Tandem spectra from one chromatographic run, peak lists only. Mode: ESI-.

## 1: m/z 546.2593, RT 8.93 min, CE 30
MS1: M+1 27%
         Peak m/z RelativeIntensity
          59.0138                20
          61.9883               100
          68.9957                 2
         112.9856                 4
         141.0169                19
         154.9473                23
         155.9469                 9
         156.9432                 8
         172.9580                 3
         174.9556                 1
         217.0030                 5
         405.2883                 1
         445.2714                 1
         463.2768                10
         464.2811                 1
         484.2657                 4
         485.2642                 4
         486.2674                 2
         505.2888                 5
         544.2339                 1

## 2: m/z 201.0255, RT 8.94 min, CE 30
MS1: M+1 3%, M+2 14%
         Peak m/z RelativeIntensity
          59.0138               100
          60.0171                 2
         125.0973                 1
         157.0354                 7
         158.0368                 1
         159.0148                 4
         160.9768                 2
         174.9924                 5
         199.1700                 4
         201.0254                17

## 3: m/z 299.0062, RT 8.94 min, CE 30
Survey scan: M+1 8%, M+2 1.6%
         Peak m/z RelativeIntensity
          59.0138                56
          60.0172                 1
         174.9923                22
         217.0028               100
         218.0062                 8
         239.0591                 2
         257.7138                 1
         297.1531                 6
         297.2433                 4
         297.2799                 2

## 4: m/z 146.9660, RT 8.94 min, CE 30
         Peak m/z RelativeIntensity
          61.9883               100
         146.9657                 1

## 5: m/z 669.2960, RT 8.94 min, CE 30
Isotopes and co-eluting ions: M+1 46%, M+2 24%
         Peak m/z RelativeIntensity
          59.0139                 5
          61.9882                 5
          68.9957                34
         112.9856               100
         113.9892                 1
         304.9640                 3
         543.2333                 2

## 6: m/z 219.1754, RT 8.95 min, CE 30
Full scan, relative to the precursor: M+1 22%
         Peak m/z RelativeIntensity
          59.0138               100
          60.0172                11
          61.0180                 3
          61.9883                 7
         132.9820                 2
         174.9923                36
         175.9958                11
         176.9860                 1
         176.9973                 2
         178.9852                 5
         217.0028                20
         219.1752                89

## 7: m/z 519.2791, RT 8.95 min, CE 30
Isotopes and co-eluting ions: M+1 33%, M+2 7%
         Peak m/z RelativeIntensity
          59.0138                 3
          61.9884                 2
          68.9957                37
         112.9856               100
         113.9888                 2
         154.9478                 3
         459.3273                 6
         460.3321                 2

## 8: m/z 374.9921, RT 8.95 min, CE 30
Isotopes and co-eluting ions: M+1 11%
         Peak m/z RelativeIntensity
          59.0138                33
          60.0171                 1
          61.9882                 3
          87.0086                 2
         174.9924                18
         217.0028               100
         218.0065                 7
         226.9876                 5
         236.1046                 1
         274.8817                 3
         292.8908                 3
         314.8730                 6
         317.0367                 2
         332.8853                 1
         374.9929                 3

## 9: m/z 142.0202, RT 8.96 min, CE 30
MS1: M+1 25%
         Peak m/z RelativeIntensity
          59.0138               100
          60.0171                 3

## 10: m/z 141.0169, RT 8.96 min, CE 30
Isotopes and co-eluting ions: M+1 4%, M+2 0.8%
         Peak m/z RelativeIntensity
          59.0138               100
          60.0171                 2

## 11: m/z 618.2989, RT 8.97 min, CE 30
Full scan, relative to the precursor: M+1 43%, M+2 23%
         Peak m/z RelativeIntensity
          59.0139                 1
          61.9883               100
         208.9763                 2
         209.9774                 1
         210.9558                 1
         210.9751                 1
         213.1504                 1
         226.9868                16
         227.9869                11
         228.9838                12
         229.9859                 1
         465.2541                 4
         466.2549                10
         467.2528                 9
         468.2541                 2
         556.3043                 5
         557.3027                 7
         558.3024                 3

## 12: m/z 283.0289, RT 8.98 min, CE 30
         Peak m/z RelativeIntensity
          59.0138                59
         174.9924                 6
         201.0254               100
         202.0272                21
         202.9873                20
         217.0027                 7
         281.2484                19

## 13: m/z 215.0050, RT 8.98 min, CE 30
         Peak m/z RelativeIntensity
          54.9582                 1
          59.0138               100
         132.9816                 1
         154.9473                10
         155.9477                 1
         174.9924                48
         213.1861                 2

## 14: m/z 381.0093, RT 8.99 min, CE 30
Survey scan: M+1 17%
         Peak m/z RelativeIntensity
          59.0138                18
          61.9883                16
         174.9925                11
         217.0029               100
         218.0061                 8
         228.9841                 1
         283.2645                 7
         284.2669                 3
         297.1523                 1
         299.2580                 2

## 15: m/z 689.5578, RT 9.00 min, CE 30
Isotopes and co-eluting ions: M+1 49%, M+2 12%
         Peak m/z RelativeIntensity
          59.0139                 2
          61.9883                19
         255.2332                 1
         281.2481                 2
         282.9940                 2
         283.1958                 2
         283.2642               100
         284.2675                17
         299.0261                 3
         300.0269                 2
         301.0259                 1
         405.2866                 1
         537.2909                 2
         538.2935                 2
         539.2941                 2
         627.3364                 1
         628.3455                 2
         629.3404                 1

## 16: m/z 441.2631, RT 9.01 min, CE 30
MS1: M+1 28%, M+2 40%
         Peak m/z RelativeIntensity
          59.0137               100
          61.9882                90
          69.8945                34
          71.0912                31
          80.9346                38
          97.9044                40
         217.0025                59
         337.8583                38
         342.9010                44

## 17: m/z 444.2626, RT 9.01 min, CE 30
         Peak m/z RelativeIntensity
          51.0271                14
          59.0137               100
          61.9883                33
          68.9324                17
          91.9154                46
          92.0127                21
         140.0172                19
         175.0473                20
         202.9887                23
         267.2289                18

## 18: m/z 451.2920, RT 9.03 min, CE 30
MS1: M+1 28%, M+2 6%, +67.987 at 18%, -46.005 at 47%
         Peak m/z RelativeIntensity
          52.9247                10
          59.0136                21
          61.9881                34
          91.9165                23
          94.9806                57
         122.9754                16
         250.8588                14
         283.2664                24
         305.8248                15
         405.2884               100
         406.2860                23
         439.3987                15

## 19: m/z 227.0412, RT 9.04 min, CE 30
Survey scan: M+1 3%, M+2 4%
         Peak m/z RelativeIntensity
          59.0138               100
          60.0172                 2
         167.0203                 4

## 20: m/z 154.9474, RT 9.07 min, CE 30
         Peak m/z RelativeIntensity
          59.0138               100
          60.0172                 3
          73.0295                 3
          94.9808                 2
          95.0504                 3
          96.9601                 3
         111.0450                 1
         111.0820                 1
         113.0609                 4
         137.0609                 2
         153.0389                 1
         154.9473                42

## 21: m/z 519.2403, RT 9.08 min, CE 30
         Peak m/z RelativeIntensity
          59.0138                 2
          61.9883                 2
          68.9957                38
         112.9856               100
         113.9888                 2
         154.9473                 3
         459.3274                 4
         460.3296                 1

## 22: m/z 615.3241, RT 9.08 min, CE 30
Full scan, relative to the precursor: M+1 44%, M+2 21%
         Peak m/z RelativeIntensity
          59.0136                 1
          61.9882                 2
         208.9762                11
         209.9761                 2
         210.9555                 6
         226.9868               100
         227.9869                16
         228.9837                 3
         244.9967                 3
         245.9976                 1
         447.2416                 2
         465.2530                55
         466.2548                19
         467.2531                 3
         537.2920                 1
         539.2721                 4
         540.2734                 1
         555.3031                27
         556.3046                15
         557.3016                 3

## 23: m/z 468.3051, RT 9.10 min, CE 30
         Peak m/z RelativeIntensity
          59.0138                85
          60.0171                 6
          61.0181                 2
          61.9883               100
         388.2781                 1
         406.2882                10
         407.2860                 8
         408.2880                 2

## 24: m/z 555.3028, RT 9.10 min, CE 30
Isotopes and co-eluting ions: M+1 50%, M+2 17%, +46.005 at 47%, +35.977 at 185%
         Peak m/z RelativeIntensity
          59.0138                 5
          61.9883                 5
         208.9761                17
         209.9756                 2
         210.9555                11
         211.9543                 1
         217.0028                 1
         226.9868               100
         227.9872                17
         228.9840                 3
         244.9973                 6
         301.0053                 1
         447.2429                 5
         448.2444                 2
         465.2529                54
         466.2550                20
         467.2515                 4
         521.2587                 1
         537.2907                 2
         539.2732                 3
         540.2694                 1
         555.3032                11

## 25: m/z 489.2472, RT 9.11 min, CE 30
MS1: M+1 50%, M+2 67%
         Peak m/z RelativeIntensity
          59.0138                 3
          61.9882                 3
          80.9170                 3
          82.9542               100
          83.0250                 3
          84.9512                11
         405.2869                 2
         406.2901                 1
         430.8528                 2

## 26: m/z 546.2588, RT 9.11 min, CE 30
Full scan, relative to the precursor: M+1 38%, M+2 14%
         Peak m/z RelativeIntensity
          59.0138                18
          61.9883               100
          68.9958                 1
         112.9856                 4
         139.0072                 1
         141.0169                17
         154.9473                17
         155.9468                 7
         156.9431                 7
         172.9585                 2
         217.0029                 4
         463.2772                 9
         464.2824                 1
         484.2651                 3
         485.2645                 4
         486.2661                 1
         505.2873                 5
         544.2329                 2

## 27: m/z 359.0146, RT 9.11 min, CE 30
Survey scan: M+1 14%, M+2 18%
         Peak m/z RelativeIntensity
          59.0138                65
          61.9882                 5
          87.0086                 5
          87.0452                 3
          97.0656                 3
          99.0451                 2
         174.9925                20
         176.9295                 6
         192.9586                 6
         194.9253                 3
         194.9402                 7
         194.9555                 4
         201.0254                24
         202.0280                 6
         202.9876                13
         217.0030               100
         218.0065                 6
         226.9873                 4
         232.9254                 3
         269.0336                 6
         276.9401                 5
         359.0161                 4

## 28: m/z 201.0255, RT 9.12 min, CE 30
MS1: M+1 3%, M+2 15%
         Peak m/z RelativeIntensity
          59.0138               100
          60.0172                 2
         125.0971                 2
         157.0355                 6
         158.0373                 2
         159.0152                 4
         160.0163                 1
         160.9770                 1
         174.9923                 4
         199.1700                 4
         201.0254                18

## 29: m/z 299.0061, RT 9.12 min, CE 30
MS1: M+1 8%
         Peak m/z RelativeIntensity
          59.0138                53
          60.0172                 1
         174.9924                22
         175.9960                 1
         217.0029               100
         218.0063                 7
         239.0594                 1
         297.1532                 6
         297.2435                 4
         297.2806                 2

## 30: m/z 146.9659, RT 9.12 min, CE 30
         Peak m/z RelativeIntensity
          61.9883               100

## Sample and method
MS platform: Thermo Q Exactive Orbitrap
Run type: pooled QC
Sample: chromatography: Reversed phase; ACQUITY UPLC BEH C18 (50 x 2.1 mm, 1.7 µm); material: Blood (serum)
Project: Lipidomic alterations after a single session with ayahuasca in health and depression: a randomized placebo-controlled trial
